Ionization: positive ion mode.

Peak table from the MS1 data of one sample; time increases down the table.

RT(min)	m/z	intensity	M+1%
5.57	186.964	2.4e1	-
5.58	666.226	4.4e1	44
5.58	158.005	2.0e1	-
5.60	155.004	2.9e1	-
5.60	185.990	1.3e1	-
5.61	102.092	2.1e1	-
5.61	802.254	2.0e1	-
5.62	743.232	1.2e1	-
5.62	102.095	2.2e1	-
5.62	625.209	1.0e1	-
5.63	493.145	5.5e1	-
5.64	185.994	1.2e1	-
5.64	997.312	1.2e1	-
5.64	102.016	1.0e1	-
5.65	158.000	1.8e1	-
5.66	600.314	3.0e1	-
5.69	327.136	2.7e1	-
5.69	111.985	1.7e1	-
5.70	159.975	1.3e1	-
5.71	768.321	1.3e1	-
5.72	186.960	3.1e1	-
5.72	671.201	3.1e1	-
5.72	515.254	2.1e1	-
5.73	128.956	4.3e1	-
5.73	491.142	1.3e1	-
5.73	579.143	5.8e1	-
5.73	158.009	2.3e1	-
5.74	128.954	3.6e1	-
5.74	774.246	2.2e1	-
5.78	112.021	2.4e1	-
5.78	457.210	1.0e1	-
5.78	145.941	1.0e1	-
5.79	112.966	1.0e1	-
5.82	201.017	1.6e1	-
5.83	112.016	2.2e1	-
5.84	1209.601	2.6e1	-
5.84	468.252	2.5e1	-
5.87	102.092	2.3e1	-
5.87	110.020	1.9e1	-
5.89	139.042	5.5e1	-
5.89	233.993	1.7e1	-
5.89	801.231	1.1e1	-
5.89	237.964	4.4e1	-
5.89	121.030	2.4e1	-
5.89	115.969	1.3e1	-
5.91	1429.349	1.2e1	-
5.91	185.988	1.1e1	-
5.93	689.209	3.9e1	-
5.93	527.155	3.2e1	-
5.93	1209.521	1.7e1	-
5.93	100.510	1.6e1	-
5.95	158.003	2.4e1	-
5.95	1025.596	2.3e1	-
5.96	155.008	2.1e1	-
5.98	193.121	1.5e1	-
5.99	182.979	1.8e1	-
6.00	130.968	3.6e1	-
6.01	158.009	1.6e1	-
6.01	114.969	1.3e1	-
6.02	128.954	4.7e1	-
6.02	111.987	1.7e1	-
6.05	631.176	5.3e1	-
6.05	158.008	1.8e1	-
6.06	112.966	1.0e1	-
6.06	115.965	2.2e1	-
6.07	186.960	3.5e1	-
6.07	155.004	3.1e1	-
6.07	112.017	2.5e1	-
6.08	111.522	1.0e1	-
6.11	671.200	3.1e1	-
6.12	629.154	6.0e1	-
6.15	155.007	2.7e1	-
6.15	111.984	1.8e1	-
6.16	817.256	1.1e1	-
6.16	185.992	1.0e1	-
6.17	130.968	4.5e1	-
6.18	114.973	1.5e1	-
6.18	185.987	1.5e1	-
6.20	130.013	1.0e1	-
6.21	110.022	2.1e1	-
6.22	1461.747	2.3e1	-
6.22	661.294	1.8e1	-
6.23	115.079	2.4e1	-
6.24	227.030	1.6e1	-
6.26	316.164	3.4e1	-
6.29	111.520	1.1e1	-
6.29	527.182	1.1e1	-
6.31	179.150	3.8e1	-
6.33	143.961	1.2e1	-
6.33	481.321	5.9e1	-
6.33	301.259	4.8e1	-
6.33	613.160	2.5e1	-
6.33	643.377	2.1e1	60
6.33	847.243	1.4e1	50
6.34	110.018	1.8e1	-
6.35	457.121	4.8e1	-
6.35	895.238	1.1e1	-
6.36	143.965	1.0e1	-
6.37	130.970	4.6e1	-
6.37	478.151	3.9e1	-
6.38	185.986	1.3e1	-
6.38	182.984	1.7e1	-
6.39	158.009	2.0e1	-
6.41	547.295	5.5e1	44
6.41	186.957	3.4e1	-
6.41	201.015	1.6e1	-
6.42	142.970	1.1e1	-
6.44	159.121	3.8e1	-
6.44	149.136	3.4e1	-
6.44	284.078	3.5e1	-
6.44	287.079	1.0e1	-
6.47	110.022	1.9e1	-
6.48	117.961	1.1e1	-
6.49	241.900	1.4e1	-
6.50	201.013	2.6e1	-
6.50	169.983	1.0e1	-
6.51	111.986	2.3e1	-
6.53	112.963	1.0e1	-
6.54	102.095	2.1e1	-
6.55	115.968	1.6e1	-
6.56	699.198	2.7e1	-
6.56	182.982	2.5e1	-
6.58	130.969	4.6e1	11
6.58	143.962	1.0e1	-
6.60	186.962	3.7e1	-
6.60	114.969	1.0e1	-
6.62	315.234	3.0e1	-
6.62	159.970	1.1e1	-
6.63	549.309	6.2e1	-
6.64	112.019	3.3e1	-
6.64	102.091	2.1e1	-
6.66	130.010	1.2e1	-
6.66	111.986	2.1e1	-
6.67	115.971	1.8e1	-
6.67	133.103	1.6e1	-
6.67	191.142	1.3e1	-
6.70	112.958	1.8e1	-
6.71	102.096	1.8e1	-
6.71	111.516	1.0e1	-
6.73	182.982	2.1e1	-
6.73	111.522	1.0e1	-
6.74	155.003	3.4e1	-
6.74	158.004	2.4e1	-
6.74	201.007	1.8e1	-
6.74	102.014	1.1e1	-
6.76	169.980	1.4e1	-
6.76	185.987	1.2e1	-
6.77	102.094	2.1e1	-
6.78	171.997	1.2e1	-
6.79	110.020	2.8e1	-
6.81	130.967	3.9e1	-
6.84	114.975	1.0e1	-
6.85	115.967	1.8e1	-
6.87	186.959	3.6e1	-
6.88	143.968	1.4e1	-
6.88	112.959	1.1e1	-
6.89	130.970	5.2e1	-
6.89	112.019	3.0e1	-
6.90	171.991	1.2e1	-
6.91	158.004	2.2e1	-
6.91	100.511	2.0e1	-
6.93	185.987	1.8e1	-
6.94	143.962	1.3e1	-
6.96	114.973	1.1e1	-
6.97	128.954	4.7e1	-
6.97	241.887	1.4e1	-
6.98	186.963	3.6e1	-
6.99	581.299	1.0e1	-
7.00	112.017	4.2e1	-
7.00	130.015	1.1e1	-
7.01	631.142	1.4e1	-
7.03	185.982	1.5e1	-
7.05	329.071	1.1e1	-
7.06	186.960	3.4e1	-
7.07	715.081	2.2e1	-
7.08	182.983	2.5e1	-
7.08	112.964	1.3e1	-
7.11	182.987	2.2e1	-
7.12	908.343	1.1e1	-
7.14	169.980	9.1e0	-
7.15	1091.503	3.4e1	-
7.15	559.273	2.5e1	-
7.15	302.085	2.3e1	-
7.15	121.107	1.5e1	-
7.15	388.164	1.2e1	-
7.15	235.174	5.8e1	-
7.15	167.145	3.2e1	-
7.15	692.368	2.7e1	-
7.15	604.426	2.6e1	-
7.15	424.162	2.4e1	-
7.15	143.963	1.2e1	-
7.15	707.381	1.1e1	-
7.16	159.120	6.1e1	-
7.16	360.281	5.9e1	-
7.16	267.069	5.0e1	-
7.16	487.348	4.6e1	-
7.16	695.407	4.2e1	-
7.16	682.435	3.7e1	-
7.16	133.105	3.5e1	-
7.16	171.106	2.4e1	-
7.16	239.182	2.2e1	-
7.16	1038.573	1.5e1	-
7.16	268.076	9.7e0	-
7.17	374.292	4.9e1	-
7.17	387.152	3.9e1	-
7.17	133.101	3.8e1	-
7.18	384.167	3.8e1	-
7.18	135.118	3.1e1	-
7.20	557.176	3.3e1	-
7.21	201.011	2.3e1	-
7.21	139.986	1.3e1	-
7.21	155.005	2.9e1	-
7.21	185.990	1.6e1	-
7.22	143.963	1.0e1	-
7.23	102.093	2.2e1	-
7.24	100.509	1.8e1	-
7.24	158.010	1.5e1	-
7.25	130.970	5.2e1	-
7.26	139.990	1.4e1	-
7.27	186.965	3.7e1	-
7.28	143.966	1.1e1	-
7.31	169.980	1.8e1	-
7.31	155.001	2.6e1	-
7.32	128.954	4.7e1	-
7.34	159.971	1.3e1	-
7.34	241.887	1.2e1	-
7.35	102.095	1.8e1	-
7.35	117.960	9.1e0	-
7.36	201.015	2.1e1	-
7.36	115.970	1.5e1	-
7.36	185.992	1.5e1	-
7.37	186.960	4.4e1	-
7.37	171.994	1.0e1	-
7.39	158.007	1.9e1	-
7.40	396.229	4.1e1	-
7.40	102.092	2.0e1	-
7.42	155.002	3.1e1	-
7.42	145.930	1.3e1	-
7.43	115.966	1.8e1	-
7.44	111.983	2.0e1	-
7.45	100.509	2.5e1	12
7.45	102.094	1.5e1	-
7.45	130.011	1.0e1	-
7.47	186.965	5.5e1	-
7.47	185.988	1.7e1	-
7.48	112.017	3.6e1	-
7.48	182.985	2.6e1	-
7.49	143.970	1.5e1	-
7.49	241.892	1.2e1	-
7.51	238.070	6.1e1	-
7.52	283.069	5.7e1	-
7.52	123.119	2.1e1	-
7.53	285.069	5.0e1	-
7.53	279.091	2.3e1	-
7.53	251.130	1.7e1	-
7.53	121.106	1.6e1	-
7.53	156.980	1.1e1	-
7.54	155.004	2.4e1	-
7.55	102.093	1.8e1	-
7.55	107.090	1.2e1	-
7.55	525.134	9.1e0	-
7.56	612.298	6.2e1	-
7.57	613.313	3.4e1	-
7.57	251.077	1.6e1	-
7.57	158.010	1.2e1	-
7.58	1098.559	3.0e1	-
7.58	171.103	2.8e1	-
7.58	1101.557	2.3e1	-
7.58	185.993	1.1e1	-
7.59	389.171	3.9e1	-
7.59	686.448	3.8e1	-
7.59	356.063	1.0e1	-
7.59	159.121	6.1e1	17
7.59	712.415	5.3e1	73
7.59	267.070	5.0e1	-
7.59	167.144	3.7e1	-
7.59	699.442	2.8e1	-
7.59	384.174	2.0e1	-
7.59	661.493	1.8e1	-
7.59	196.588	1.4e1	-
7.60	376.311	5.2e1	-
7.60	362.295	5.1e1	37
7.60	135.118	4.8e1	-
7.60	167.149	3.3e1	-
7.60	133.102	3.3e1	-
7.60	171.108	2.7e1	-
7.60	151.113	2.4e1	-
7.61	426.178	2.9e1	-
7.62	169.980	1.3e1	-
7.63	165.134	3.4e1	-
7.64	128.953	4.6e1	-
7.64	111.983	1.3e1	-
7.64	112.019	3.0e1	-
7.65	130.009	1.0e1	-
7.68	137.134	3.5e1	-
7.68	753.336	1.5e1	-
7.69	749.307	4.5e1	-
7.69	750.310	4.2e1	-
7.69	121.103	4.1e1	-
7.69	481.247	2.4e1	-
7.70	137.138	5.4e1	-
7.70	135.119	4.7e1	-
7.70	268.084	4.1e1	-
7.70	452.232	4.0e1	-
7.70	215.168	1.6e1	-
7.70	167.146	1.6e1	-
7.70	133.106	4.3e1	-
7.70	182.985	2.4e1	-
7.70	467.276	2.0e1	-
7.71	273.086	5.2e1	-
7.71	105.071	3.3e1	-
7.71	538.161	1.4e1	-
7.74	566.328	1.2e1	-
7.77	111.984	1.7e1	-
7.77	156.974	1.4e1	-
7.77	142.973	1.0e1	-
7.79	155.003	3.3e1	-
7.80	128.956	4.9e1	-
7.81	100.508	2.1e1	-
7.81	115.968	1.8e1	-
7.82	139.991	2.3e1	-
7.84	241.887	1.4e1	-
7.84	139.967	1.2e1	-
7.89	110.020	3.2e1	-
7.90	115.966	2.7e1	-
7.92	602.357	3.3e1	-
7.92	182.981	2.9e1	-
7.92	505.289	2.7e1	-
7.93	257.235	4.8e1	-
7.94	257.231	6.0e1	-
7.94	514.287	1.0e1	-
7.95	607.314	4.9e1	-
7.95	283.248	4.5e1	-
7.95	641.251	2.4e1	-
7.95	684.261	1.2e1	-
7.96	112.958	1.4e1	-
7.97	201.014	2.5e1	-
7.97	548.298	1.5e1	-
7.97	486.304	1.1e1	-
7.97	299.244	4.9e1	-
7.97	513.292	3.3e1	-
7.97	485.290	2.8e1	-
7.97	273.221	1.6e1	-
8.02	186.962	4.2e1	-
8.02	155.001	3.0e1	-
8.02	102.094	2.3e1	-
8.03	139.994	1.5e1	-
8.03	112.963	1.4e1	-
8.03	100.511	2.3e1	-
8.03	169.982	2.0e1	-
8.04	111.522	1.6e1	-
8.06	128.954	5.1e1	-
8.06	145.934	1.2e1	-
8.07	154.997	3.2e1	-
8.07	115.970	2.1e1	-
8.08	549.310	3.1e1	-
8.08	111.981	2.1e1	-
8.08	139.997	1.4e1	-
8.08	130.009	1.1e1	-
8.11	171.996	1.1e1	-
8.13	182.986	2.9e1	-
8.13	115.966	2.0e1	-
8.13	142.961	1.1e1	-
8.14	185.986	1.0e1	-
8.14	112.017	4.0e1	-
8.14	149.026	2.6e1	-
8.14	201.008	2.0e1	-
8.14	158.004	2.0e1	-
8.17	130.014	1.0e1	-
8.18	159.972	1.8e1	-
8.18	111.522	1.4e1	-
8.19	159.967	1.5e1	-
8.19	117.962	1.4e1	-
8.22	143.964	1.9e1	-
8.23	130.970	5.3e1	-
8.24	182.988	2.1e1	-
8.24	111.984	2.0e1	-
8.25	130.014	1.0e1	-
8.26	201.013	2.6e1	-
8.26	193.163	1.1e1	-
8.27	186.963	4.3e1	-
8.27	155.003	3.4e1	-
8.28	158.002	2.0e1	-
8.30	111.989	1.7e1	-
8.30	184.987	1.2e1	-
8.30	102.009	1.0e1	-
8.30	228.201	5.5e1	-
8.32	113.019	9.2e0	-
8.32	102.035	9.1e0	-
8.33	182.983	3.0e1	-
8.33	139.991	2.0e1	-
8.35	158.008	2.3e1	-
8.35	156.969	1.1e1	-
8.36	169.985	1.2e1	-
8.37	155.005	3.4e1	-
8.37	142.965	1.3e1	-
8.37	114.970	1.2e1	-
8.39	130.971	4.9e1	-
8.39	182.988	2.5e1	-
8.39	111.525	1.6e1	-
